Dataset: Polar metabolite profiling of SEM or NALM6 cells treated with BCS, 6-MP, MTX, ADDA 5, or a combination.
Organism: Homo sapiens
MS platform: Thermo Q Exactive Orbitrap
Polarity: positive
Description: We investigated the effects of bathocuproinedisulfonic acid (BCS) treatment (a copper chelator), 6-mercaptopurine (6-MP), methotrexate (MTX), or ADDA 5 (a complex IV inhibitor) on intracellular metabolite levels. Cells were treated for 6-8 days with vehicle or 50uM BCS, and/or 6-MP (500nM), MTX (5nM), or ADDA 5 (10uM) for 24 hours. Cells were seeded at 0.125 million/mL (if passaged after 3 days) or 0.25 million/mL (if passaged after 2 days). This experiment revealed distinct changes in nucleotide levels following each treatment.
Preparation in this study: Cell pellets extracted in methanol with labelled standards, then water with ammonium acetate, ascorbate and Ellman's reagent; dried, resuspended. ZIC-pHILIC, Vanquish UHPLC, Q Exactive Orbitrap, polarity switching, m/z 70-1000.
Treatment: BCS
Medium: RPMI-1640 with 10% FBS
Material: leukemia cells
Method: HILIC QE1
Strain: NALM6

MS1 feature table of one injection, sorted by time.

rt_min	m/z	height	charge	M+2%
5.22	386.162	2.7e5	-	-
5.22	273.107	2.7e5	-	-
5.22	154.097	1.9e5	-	-
5.22	428.384	1.8e5	-	-
5.22	221.092	1.5e5	-	-
5.22	152.070	1.4e5	-	-
5.22	306.118	1.0e5	-	-
5.22	257.113	8.0e4	-	-
5.22	147.055	7.7e4	-	-
5.24	525.280	1.2e5	-	-
5.24	167.154	1.1e5	-	-
5.27	538.112	8.6e4	-	-
5.30	214.082	1.3e5	-	-
5.32	143.081	6.9e5	-	-
5.32	225.086	6.1e5	-	-
5.32	119.081	4.5e5	-	-
5.32	72.044	3.2e5	-	-
5.32	138.076	2.7e5	-	-
5.32	95.060	1.5e5	-	-
5.32	231.108	1.4e5	-	-
5.32	292.113	1.4e5	-	-
5.32	329.134	1.4e5	-	-
5.32	274.103	1.3e5	-	-
5.32	282.132	9.8e4	-	-
5.32	202.108	9.3e4	-	-
5.32	150.026	9.3e4	-	-
5.32	195.037	9.1e4	-	-
5.32	318.129	7.7e4	-	-
5.32	393.290	7.7e4	-	-
5.32	299.087	7.0e4	-	-
5.35	176.091	7.6e5	-	-
5.35	124.081	4.0e5	-	-
5.35	124.051	2.5e5	-	-
5.35	124.096	2.3e5	-	-
5.35	167.092	2.3e5	-	-
5.35	370.167	2.2e5	-	-
5.35	519.259	2.1e5	-	-
5.35	196.119	1.5e5	-	-
5.35	507.259	1.2e5	-	-
5.38	837.917	2.9e5	-	-
5.38	438.124	2.4e5	-	-
5.38	237.163	1.1e5	-	-
5.38	255.097	1.0e5	-	-
5.38	102.058	9.2e4	-	-
5.38	140.002	8.2e4	-	-
5.38	344.097	8.1e4	-	-
5.38	269.076	8.1e4	-	-
5.40	87.091	1.4e5	-	-
5.40	260.124	9.6e4	-	-
5.40	135.101	8.1e4	-	-
5.46	440.942	4.1e5	-	-
5.46	148.096	1.3e5	-	-
5.46	304.113	1.3e5	-	-
5.46	327.081	9.2e4	-	-
5.46	380.118	9.2e4	-	-
5.46	120.081	8.4e4	-	-
5.46	249.119	8.2e4	-	-
5.46	744.589	7.6e4	-	-
5.48	189.087	4.9e5	-	-
5.48	160.079	2.8e5	-	-
5.48	410.101	2.8e5	-	-
5.48	158.117	2.5e5	-	-
5.48	341.047	2.5e5	-	-
5.48	287.123	1.5e5	-	-
5.48	102.051	9.4e4	-	-
5.48	151.096	9.2e4	-	-
5.48	389.118	8.0e4	-	-
5.48	252.047	7.6e4	-	-
5.51	237.196	6.1e5	1	-
5.51	82.052	5.8e5	-	-
5.51	192.050	4.6e5	-	-
5.51	205.191	2.0e5	-	-
5.51	170.081	8.4e4	-	-
5.51	367.059	8.3e4	-	-
5.51	332.116	7.8e4	-	-
5.51	297.107	7.3e4	-	-
5.54	506.256	3.1e5	-	-
5.54	205.118	2.1e5	-	-
5.54	147.091	1.1e5	-	-
5.54	213.048	9.7e4	-	-
5.54	349.123	9.1e4	-	-
5.54	226.070	8.2e4	-	-
5.54	794.603	7.4e4	-	-
5.54	307.113	7.3e4	-	-
5.56	160.133	6.1e5	-	-
5.56	249.108	3.8e5	-	-
5.56	276.107	3.7e5	-	-
5.56	339.129	1.4e5	-	-
5.56	210.060	1.4e5	-	-
5.56	177.087	1.3e5	-	-
5.56	200.183	1.2e5	-	-
5.56	411.103	1.0e5	-	-
5.56	374.362	9.5e4	-	-
5.56	290.268	7.3e4	-	-
5.56	368.165	6.8e4	-	-
5.56	316.102	6.6e4	-	-
5.59	185.165	1.5e5	-	-
5.59	275.074	1.5e5	-	-
5.59	146.980	1.3e5	-	-
5.59	240.050	1.2e5	-	-
